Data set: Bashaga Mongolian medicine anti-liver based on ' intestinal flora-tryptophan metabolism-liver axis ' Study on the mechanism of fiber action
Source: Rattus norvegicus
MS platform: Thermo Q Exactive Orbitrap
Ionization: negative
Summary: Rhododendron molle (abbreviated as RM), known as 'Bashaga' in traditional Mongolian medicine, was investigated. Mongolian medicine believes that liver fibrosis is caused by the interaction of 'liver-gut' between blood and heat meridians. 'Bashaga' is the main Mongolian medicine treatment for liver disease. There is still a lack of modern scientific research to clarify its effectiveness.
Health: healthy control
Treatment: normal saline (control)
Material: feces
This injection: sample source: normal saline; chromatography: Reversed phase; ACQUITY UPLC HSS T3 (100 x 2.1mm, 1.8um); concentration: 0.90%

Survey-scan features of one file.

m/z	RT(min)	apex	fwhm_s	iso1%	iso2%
619.2885	8.03	4.2e4	9	-	-
551.2711	8.03	3.8e4	17	-	-
189.9309	8.03	3.5e4	30	-	-
206.8239	8.03	2.8e4	13	-	-
536.1323	8.06	2.6e5	7	-	-
429.3009	8.06	1.7e5	11	24	-
331.2314	8.06	9.7e4	7	-	-
464.3155	8.06	8.5e4	9	-	-
329.2155	8.06	8.3e4	20	-	-
457.2962	8.06	6.1e4	13	-	-
721.5244	8.06	5.4e4	13	-	-
187.8499	8.06	3.0e4	13	-	-
163.0027	8.06	2.9e4	20	-	-
128.0090	8.10	4.8e5	13	-	-
473.3271	8.10	1.7e5	11	-	-
562.2236	8.10	9.5e4	9	-	-
177.8439	8.10	8.0e4	26	-	-
485.3270	8.10	6.7e4	13	-	-
439.1424	8.10	5.2e4	24	-	-
255.1965	8.10	4.6e4	9	-	-
521.3815	8.10	3.0e4	13	-	-
187.8728	8.10	2.9e4	13	-	-
189.8645	8.10	2.4e4	20	-	-
281.1581	8.13	4.8e5	6	-	-
455.2418	8.13	3.2e5	13	20	-
601.4109	8.13	2.8e5	9	38	-
567.3537	8.13	2.6e5	11	-	-
439.2853	8.13	8.5e4	11	-	-
475.3429	8.13	7.0e4	41	-	-
433.2959	8.13	6.6e4	11	-	-
461.3640	8.13	6.3e4	41	-	-
459.3477	8.13	5.1e4	13	-	-
481.2597	8.13	4.8e4	15	-	-
100.9323	8.17	2.5e5	57	-	-
267.1424	8.17	2.0e5	9	-	-
433.3324	8.17	1.4e5	11	33	-
451.3430	8.17	1.1e5	15	-	-
277.1444	8.17	1.0e5	15	-	-
513.2530	8.17	7.8e4	9	-	-
596.1927	8.17	7.8e4	9	-	-
498.2922	8.17	6.1e4	28	-	-
337.8614	8.17	3.7e4	37	-	-
499.2683	8.17	3.2e4	17	-	-
477.3586	8.21	1.6e5	11	-	-
709.4015	8.21	1.2e5	13	-	-
499.3641	8.21	7.1e4	11	-	-
321.8724	8.21	3.6e4	26	-	-
498.7839	8.21	3.4e4	39	-	-
326.8465	8.21	3.4e4	35	-	-
309.8567	8.21	3.3e4	15	-	-
608.1887	8.24	3.8e5	9	-	-
621.4370	8.24	3.6e5	28	41	-
622.2557	8.24	3.2e5	9	35	-
578.2468	8.24	3.1e5	9	32	-
605.2652	8.24	2.5e5	9	46	-
631.2135	8.24	2.5e5	9	-	-
554.3460	8.24	1.7e5	11	-	-
637.3802	8.24	1.6e5	7	-	-
683.3851	8.24	1.6e5	7	31	-
338.8590	8.24	1.6e5	48	-	-
337.2386	8.24	1.5e5	9	-	-
592.3619	8.24	1.3e5	7	-	-
633.2103	8.24	1.3e5	7	-	-
123.9008	8.24	1.2e5	120	-	-
244.8967	8.24	1.2e5	83	-	-
297.7333	8.24	1.0e5	54	-	-
588.2753	8.24	9.9e4	9	-	-
523.3639	8.24	9.7e4	20	-	-
295.7363	8.24	9.4e4	59	-	-
249.8918	8.24	7.3e4	83	-	-
511.3099	8.24	6.3e4	15	-	-
328.0522	8.24	5.8e4	22	-	-
209.0662	8.24	5.6e4	11	-	-
494.1063	8.24	5.3e4	24	-	-
453.3222	8.24	5.2e4	28	-	-
340.8547	8.24	5.0e4	52	-	-
420.8411	8.24	4.3e4	28	-	-
289.8845	8.24	4.0e4	39	-	-
549.3797	8.24	3.9e4	52	-	-
465.3037	8.24	3.7e4	74	-	-
463.2848	8.24	3.4e4	11	-	-
401.2698	8.28	2.3e5	7	-	-
519.3168	8.28	1.0e5	13	-	-
505.3539	8.28	9.8e4	41	34	-
576.2036	8.28	7.3e4	9	-	-
120.8975	8.28	6.7e4	26	-	-
269.2122	8.28	5.5e4	11	-	-
495.2788	8.28	4.7e4	22	-	-
492.7714	8.28	4.6e4	26	-	-
161.8837	8.28	4.4e4	54	-	-
482.7897	8.28	4.2e4	37	-	-
404.8461	8.28	4.0e4	48	-	-
361.1878	8.28	3.9e4	17	-	-
145.9407	8.28	3.8e4	26	-	-
619.4206	8.28	3.8e4	56	-	-
332.1742	8.28	3.6e4	17	-	-
424.7837	8.28	3.5e4	15	-	-
205.9227	8.28	2.7e4	30	-	-
138.8591	8.28	2.5e4	33	-	-
501.3214	8.28	2.4e4	20	-	-
610.3384	8.31	3.2e5	13	32	-
599.3210	8.31	1.1e5	20	-	-
445.3326	8.31	9.2e4	13	-	-
552.3677	8.31	9.2e4	9	-	-
627.3283	8.31	8.6e4	11	36	-
244.8844	8.31	6.4e4	35	-	-
352.8535	8.31	6.0e4	104	-	-
549.3317	8.31	4.9e4	9	-	-
586.3145	8.31	4.2e4	11	-	-
631.3096	8.31	4.1e4	9	-	-
664.2575	8.31	3.9e4	9	-	-
111.0188	8.31	3.0e4	52	-	-
625.4685	8.35	2.6e5	22	37	-
361.2751	8.35	2.0e5	9	-	-
243.1964	8.35	1.8e5	13	-	-
225.8969	8.35	1.4e5	37	-	-
461.3119	8.35	6.7e4	9	-	-
521.2943	8.35	6.4e4	13	-	-
241.7933	8.35	4.4e4	70	-	-
537.2891	8.35	4.0e4	9	-	-
265.8509	8.35	3.7e4	20	-	-
148.9691	8.35	3.4e4	13	-	-
178.8393	8.35	2.5e4	17	-	-
152.9203	8.35	2.0e4	22	-	-
215.8680	8.39	2.7e5	48	-	-
257.2122	8.39	2.1e5	9	-	-
674.3364	8.39	1.8e5	11	-	-
127.8691	8.39	1.7e5	83	-	-
525.3209	8.39	1.5e5	7	-	-
242.8873	8.39	1.5e5	41	-	-
601.2989	8.39	1.1e5	11	-	-
159.8859	8.39	8.8e4	111	-	-
389.2700	8.39	6.8e4	17	-	-
362.7840	8.39	6.4e4	22	-	-
405.3012	8.39	6.3e4	24	-	-
447.3118	8.39	5.7e4	20	-	-
265.1481	8.39	5.3e4	13	-	-
517.0575	8.39	5.2e4	11	-	-
229.8739	8.39	4.7e4	39	-	-
515.0605	8.39	4.5e4	11	-	-
172.8670	8.39	4.4e4	115	-	-
116.9315	8.39	4.1e4	68	-	-
445.2963	8.39	3.7e4	11	-	-
188.9121	8.39	3.2e4	30	-	-
187.8728	8.39	3.0e4	17	-	-
428.8710	8.39	2.7e4	17	-	-
198.9036	8.39	2.5e4	26	-	-
224.9207	8.39	2.4e4	26	-	-
545.3331	8.42	3.9e5	9	-	-
595.2888	8.42	2.9e5	11	29	-
527.3046	8.42	1.4e5	26	29	-
524.3081	8.42	9.9e4	13	-	-
163.8460	8.42	8.4e4	52	-	-
598.2994	8.42	7.1e4	11	-	-
170.8700	8.42	6.5e4	143	-	-
305.1760	8.42	5.7e4	24	-	-
475.3066	8.42	5.1e4	37	-	-
553.3172	8.42	4.0e4	13	-	-
554.7191	8.42	3.2e4	28	-	-
206.8240	8.42	3.0e4	17	-	-
715.4751	8.42	2.7e4	13	-	-
539.3029	8.42	2.6e4	22	-	-
349.2749	8.46	3.6e5	9	-	-
450.2685	8.46	1.3e5	9	-	-
441.2680	8.46	8.9e4	11	-	-
163.8965	8.46	7.7e4	26	-	-
471.3482	8.46	7.3e4	15	-	-
159.8591	8.46	5.7e4	37	-	-
219.8622	8.46	4.0e4	30	-	-
223.8391	8.46	2.8e4	22	-	-
450.2991	8.50	3.0e5	9	26	-
554.3182	8.50	1.2e5	11	-	-
491.3221	8.50	7.1e4	13	-	-
269.9065	8.50	5.2e4	33	-	-
358.8416	8.50	4.0e4	17	-	-
116.9239	8.50	4.0e4	13	-	-
489.8239	8.50	3.9e4	33	-	-
116.9230	8.50	3.9e4	26	-	-
316.7786	8.50	3.8e4	35	-	-
529.3200	8.50	3.7e4	11	-	-
525.3792	8.50	3.2e4	13	-	-
144.8720	8.50	2.9e4	44	-	-
529.3528	8.50	1.8e4	20	-	-
129.0123	8.50	1.6e4	11	-	-
265.1809	8.53	4.2e5	9	-	-
480.3097	8.53	2.2e5	9	-	-
433.2958	8.53	1.9e5	9	-	-
387.2544	8.53	8.1e4	11	-	-
343.2308	8.53	5.1e4	13	-	-
453.2630	8.53	4.0e4	9	-	-
467.2412	8.53	4.0e4	13	-	-
231.9433	8.53	3.8e4	43	-	-
667.4210	8.53	3.4e4	20	-	-
173.8625	8.53	2.3e4	13	-	-
339.2540	8.57	3.9e5	9	30	-
257.2122	8.57	3.2e5	11	21	-
328.0984	8.57	3.1e5	9	-	-
299.0956	8.57	3.0e5	9	-	-
431.3166	8.57	2.7e5	11	33	-
318.0695	8.57	2.0e5	9	-	-
217.8651	8.57	1.7e5	50	-	-
252.9162	8.57	9.7e4	39	-	-
227.8941	8.57	5.5e4	33	-	-
481.2575	8.57	5.2e4	9	-	-
142.8749	8.57	4.8e4	70	-	-
407.2803	8.57	4.7e4	17	-	-
656.3419	8.57	4.4e4	11	-	-
417.9166	8.57	2.9e4	41	-	-
236.8526	8.57	2.4e4	15	-	-
563.3436	8.61	3.6e5	9	-	-
234.8555	8.61	1.1e5	94	-	-
463.3431	8.61	6.0e4	17	-	-
343.2493	8.61	5.8e4	13	-	-
371.2263	8.61	3.6e4	11	-	-
163.0028	8.61	3.6e4	22	-	-
383.9571	8.61	3.1e4	22	-	-
456.0696	8.64	2.5e5	9	-	-
477.3588	8.64	2.5e5	11	-	-
271.2280	8.64	2.2e5	9	-	-
458.0667	8.64	1.9e5	9	-	-
395.1531	8.64	1.6e5	9	-	-
424.1560	8.64	1.1e5	9	-	-
463.3798	8.64	7.8e4	17	-	-
442.1897	8.64	5.7e4	15	-	-
493.2637	8.64	4.8e4	13	-	-
138.9058	8.64	3.8e4	63	-	-
189.9309	8.64	3.3e4	28	-	-
172.8626	8.64	2.6e4	17	-	-
162.9129	8.64	2.5e4	13	-	-
367.2467	8.68	2.5e5	6	-	-
497.2890	8.68	2.4e5	19	32	-
460.1012	8.68	2.4e5	9	-	-
469.2575	8.68	1.5e5	22	-	-
524.3078	8.68	1.5e5	11	-	-
179.8411	8.68	1.2e5	13	-	-
499.1098	8.68	1.0e5	9	-	-
410.2528	8.68	9.8e4	13	-	-
347.2592	8.68	7.9e4	22	-	-
515.3426	8.68	7.5e4	11	-	-
405.2610	8.68	5.9e4	13	-	-
181.8381	8.68	4.4e4	17	-	-
796.5334	8.68	4.0e4	87	-	-
375.2905	8.71	5.1e5	9	-	-
560.1928	8.71	4.4e5	6	-	-
134.8639	8.71	3.5e5	107	-	-
494.1900	8.71	2.5e5	9	-	-
504.2187	8.71	2.2e5	9	-	-
589.2089	8.71	2.0e5	9	-	-
540.1258	8.71	1.9e5	9	-	-
647.3622	8.71	1.7e5	13	41	-
562.2242	8.71	1.4e5	9	-	-
177.8440	8.71	1.2e5	13	-	-
621.1453	8.71	1.2e5	9	-	-
606.1972	8.71	6.9e4	9	-	-
535.3066	8.71	6.1e4	17	-	-
499.3099	8.71	3.9e4	13	-	-
206.8603	8.71	3.2e4	30	-	-
123.0076	8.71	2.9e4	28	-	-
295.2279	8.75	3.6e5	11	17	-
543.3693	8.75	2.7e5	9	32	-
459.3121	8.75	2.1e5	9	-	-
546.1612	8.75	1.2e5	9	-	-
601.4110	8.75	1.1e5	7	-	-
499.2687	8.75	7.4e4	13	-	-
211.9141	8.75	3.3e4	30	-	-
165.9081	8.75	2.5e4	24	-	-
215.8682	8.79	1.9e5	9	-	-
593.2189	8.79	1.2e5	35	41	-
568.3621	8.79	1.2e5	9	-	-
249.1494	8.79	8.2e4	11	-	-
525.2891	8.79	4.3e4	15	-	-
129.0546	8.79	2.7e4	13	-	-
441.3012	8.82	4.4e5	6	-	-
479.3380	8.82	3.0e5	17	32	-
250.1449	8.82	2.9e5	9	-	-
387.2907	8.82	1.0e5	11	-	-
461.3273	8.86	2.1e5	9	-	-
580.3336	8.86	2.0e5	11	-	-
561.2811	8.86	1.9e5	32	26	-
461.1718	8.86	1.5e5	13	-	-
553.3154	8.86	7.4e4	9	-	-
578.2707	8.86	6.0e4	37	-	-
501.3199	8.86	5.7e4	37	-	-
143.9379	8.86	4.7e4	113	-	-
449.3273	8.86	3.9e4	22	-	-
661.2052	8.86	2.1e4	17	-	-
382.1819	8.89	4.8e5	9	30	-
434.1528	8.89	4.8e5	9	-	-
265.1480	8.89	4.8e5	13	14	-
451.3282	8.89	3.4e5	9	-	-
451.1429	8.89	3.3e5	9	-	-
481.1704	8.89	3.2e5	9	-	-
444.1817	8.89	3.1e5	11	-	-
499.1095	8.89	3.1e5	9	-	-
467.1718	8.89	3.0e5	9	-	-
545.1147	8.89	3.0e5	9	-	-
447.1900	8.89	2.9e5	9	-	-
428.1870	8.89	2.6e5	9	-	-
435.2340	8.89	2.4e5	6	-	-
464.0943	8.89	2.2e5	11	-	-
443.3169	8.89	2.0e5	13	-	-
155.8646	8.89	1.7e5	67	-	-
428.1177	8.89	1.6e5	6	-	-
420.1553	8.89	1.6e5	9	-	-
440.1872	8.89	1.6e5	9	-	-
436.1495	8.89	1.5e5	13	-	-
562.1041	8.89	1.3e5	9	-	-
491.3380	8.89	1.3e5	11	-	-
442.1661	8.89	1.3e5	13	-	-
453.1397	8.89	1.0e5	13	-	-
422.1290	8.89	7.7e4	15	-	-
492.1092	8.89	7.2e4	56	-	-
557.3153	8.89	7.0e4	13	-	-
329.0282	8.89	6.6e4	26	-	-
541.3205	8.89	5.8e4	9	-	-
116.9314	8.89	5.2e4	45	-	-
116.9613	8.89	1.8e4	19	-	-
121.9429	8.89	1.6e4	15	-	-
631.2137	8.93	4.2e5	9	-	-
218.8760	8.93	3.2e5	11	-	-
543.2787	8.93	3.0e5	7	-	-
633.2105	8.93	2.9e5	13	-	-
572.2119	8.93	2.9e5	7	-	-
137.8907	8.93	2.1e5	11	-	-
226.9088	8.93	2.0e5	52	-	-
515.3375	8.93	1.9e5	7	-	-
150.8885	8.93	1.8e5	11	-	-
580.2437	8.93	1.7e5	9	-	-
136.8621	8.93	1.7e5	139	-	-
213.8827	8.93	1.5e5	17	-	-
118.8985	8.93	1.3e5	11	-	-
602.1997	8.93	1.2e5	9	-	-
356.0475	8.93	1.2e5	28	-	-
148.9691	8.93	1.1e5	11	-	-
471.3483	8.93	9.8e4	9	-	-
571.2885	8.93	9.6e4	13	-	-
128.8769	8.93	7.1e4	9	-	-
138.8889	8.93	6.5e4	7	-	-
167.8358	8.93	6.3e4	11	-	-
188.8606	8.93	5.0e4	11	-	-
170.8866	8.93	4.6e4	11	-	-
169.8332	8.93	4.2e4	11	-	-
190.8580	8.93	2.6e4	26	-	-
138.8590	8.93	2.5e4	11	-	-
207.1023	8.93	1.7e4	19	-	-
132.8991	8.97	3.0e5	11	-	-
247.8923	8.97	2.0e5	30	-	-
182.9186	8.97	1.8e5	41	-	-
622.2559	8.97	1.5e5	9	-	-
566.2225	8.97	1.5e5	9	-	-
220.8727	8.97	9.4e4	11	-	-
126.8798	8.97	7.3e4	43	-	-
228.9044	8.97	6.7e4	59	-	-
365.2699	8.97	6.4e4	13	-	-
197.9058	8.97	5.4e4	17	-	-
152.8856	8.97	5.0e4	13	-	-
165.9157	8.97	4.3e4	13	-	-
152.9203	8.97	3.9e4	24	-	-
247.8987	8.97	3.8e4	24	-	-
447.3118	9.00	1.3e5	9	-	-
582.2334	9.00	1.1e5	9	-	-
620.2066	9.00	5.9e4	13	-	-
381.3375	9.00	4.5e4	19	-	-
293.2488	9.04	1.1e5	15	-	-
585.4164	9.04	1.0e5	9	-	-
279.1967	9.04	7.4e4	7	-	-
389.2700	9.07	4.8e5	9	23	-
297.1530	9.07	4.7e5	24	15	-
583.4582	9.07	4.7e5	9	-	-
551.3441	9.07	2.0e5	9	-	-
488.1557	9.07	1.5e5	7	-	-
409.2962	9.07	1.1e5	9	-	-
524.1319	9.07	9.1e4	9	-	-
405.3019	9.07	8.5e4	7	-	-
490.1526	9.07	8.2e4	9	-	-
243.8937	9.07	5.1e4	28	-	-
432.3202	9.07	4.6e4	15	-	-
439.2851	9.07	4.6e4	7	-	-
326.8300	9.07	3.2e4	13	-	-
477.3589	9.07	3.2e4	13	-	-
538.3235	9.11	3.0e5	11	-	-
413.2688	9.11	2.1e5	9	-	-
511.3046	9.11	2.0e5	9	-	-
475.3275	9.11	1.9e5	9	-	-
508.3401	9.11	1.2e5	9	-	-
257.2123	9.11	1.1e5	9	-	-
342.1141	9.11	6.5e4	15	-	-
313.1114	9.11	5.7e4	17	-	-
579.4264	9.11	3.6e4	22	-	-
477.2678	9.11	3.3e4	9	-	-
334.8636	9.11	3.2e4	43	-	-
125.8978	9.11	2.7e4	17	-	-
473.3274	9.15	3.2e5	9	-	-
401.2700	9.15	2.9e5	9	32	-
441.2318	9.15	1.8e5	13	-	-
146.9225	9.15	1.7e5	185	-	-
219.8450	9.15	1.4e5	41	-	-
507.3692	9.15	1.3e5	37	39	-
221.8420	9.15	1.1e5	39	-	-
612.3148	9.15	7.3e4	11	-	-
